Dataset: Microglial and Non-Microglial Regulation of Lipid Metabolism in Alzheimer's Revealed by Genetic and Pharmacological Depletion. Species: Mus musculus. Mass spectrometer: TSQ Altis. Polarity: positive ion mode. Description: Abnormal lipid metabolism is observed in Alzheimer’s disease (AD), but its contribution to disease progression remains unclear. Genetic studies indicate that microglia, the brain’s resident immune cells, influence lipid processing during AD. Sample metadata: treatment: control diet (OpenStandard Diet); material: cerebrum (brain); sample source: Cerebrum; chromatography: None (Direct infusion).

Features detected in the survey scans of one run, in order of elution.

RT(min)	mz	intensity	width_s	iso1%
0.99	652.4	2.3e5	17	-
0.99	922.6	2.2e5	6	-
0.99	619.1	2.1e5	13	-
0.99	667.1	2.0e5	5	-
0.99	642.2	1.5e5	33	-
0.99	668.0	1.4e5	9	-
1.00	915.7	3.1e5	39	-
1.00	866.5	3.0e5	26	-
1.00	935.3	2.7e5	18	-
1.00	990.3	2.2e5	10	-
1.00	907.2	2.1e5	10	-
1.00	616.3	1.5e5	21	-
1.00	644.0	1.5e5	10	-
1.02	828.3	5.8e5	21	-
1.02	873.9	2.8e5	18	-
1.02	999.4	2.4e5	41	-
1.03	729.1	2.7e5	10	-
1.03	888.9	2.5e5	12	-
1.03	907.6	2.4e5	39	-
1.03	982.8	2.4e5	14	-
1.03	994.3	2.3e5	13	-
1.03	965.9	2.2e5	4	-
1.03	977.1	2.1e5	42	-
1.03	939.5	2.0e5	19	-
1.03	614.8	1.5e5	10	-
1.04	914.0	6.0e5	12	-
1.04	688.7	3.5e5	27	-
1.04	895.2	2.8e5	10	-
1.04	987.7	2.7e5	18	-
1.04	959.5	2.5e5	26	-
1.04	972.8	2.3e5	13	-
1.04	937.3	2.1e5	10	-
1.06	885.3	2.9e5	23	-
1.06	901.3	2.3e5	8	-
1.06	965.4	2.3e5	6	-
1.06	950.6	2.2e5	7	-
1.06	875.1	2.1e5	8	-
1.06	881.3	2.1e5	11	-
1.06	686.5	2.1e5	9	-
1.06	671.6	1.7e5	14	-
1.06	639.7	1.5e5	9	-
1.06	664.2	1.4e5	38	-
1.06	628.0	1.3e5	26	-
1.07	781.6	1.5e6	73	-
1.07	826.8	5.5e5	14	-
1.07	690.5	3.5e5	51	-
1.07	897.8	3.2e5	14	-
1.07	929.8	2.9e5	27	-
1.07	968.9	2.5e5	38	-
1.07	894.3	2.4e5	19	-
1.07	655.1	2.2e5	11	-
1.07	958.9	2.2e5	37	-
1.07	685.4	2.1e5	75	-
1.07	882.0	2.0e5	6	-
1.07	666.7	2.0e5	31	-
1.07	634.3	2.0e5	26	-
1.07	640.9	1.8e5	13	-
1.07	643.4	1.7e5	28	-
1.07	658.7	1.7e5	6	-
1.08	860.6	3.9e5	46	-
1.08	887.4	2.7e5	24	-
1.08	992.6	2.5e5	15	-
1.08	890.0	2.4e5	22	-
1.08	662.6	2.2e5	69	-
1.08	940.2	2.1e5	9	-
1.08	657.9	1.7e5	21	-
1.08	638.9	1.7e5	5	-
1.08	607.2	1.4e5	30	-
1.10	750.4	8.5e5	29	-
1.10	853.0	4.1e5	3	-
1.10	878.6	3.2e5	43	-
1.10	880.2	2.7e5	14	-
1.10	875.9	2.6e5	10	-
1.10	882.7	2.6e5	29	-
1.10	972.9	2.5e5	15	-
1.10	967.3	2.2e5	32	-
1.10	944.7	2.1e5	10	-
1.11	916.1	2.7e5	14	-
1.11	942.5	2.5e5	20	-
1.11	996.3	2.4e5	14	-
1.11	935.9	2.3e5	12	-
1.11	925.4	2.0e5	13	-
1.12	987.3	1.9e5	7	-
1.14	970.6	2.9e5	18	-
1.14	887.7	2.7e5	42	-
1.14	950.9	2.7e5	27	-
1.14	985.7	2.6e5	27	92
1.14	983.4	2.5e5	17	-
1.14	975.3	2.5e5	19	-
1.14	942.7	2.4e5	22	-
1.14	858.4	2.3e5	6	-
1.14	960.8	2.3e5	16	-
1.15	746.6	1.2e6	17	-
1.15	822.3	6.2e5	6	-
1.15	827.8	3.6e5	8	-
1.15	906.7	2.7e5	47	-
1.15	652.5	2.4e5	24	-
1.15	712.9	2.4e5	10	-
1.15	964.7	2.3e5	11	-
1.15	602.4	2.3e5	13	-
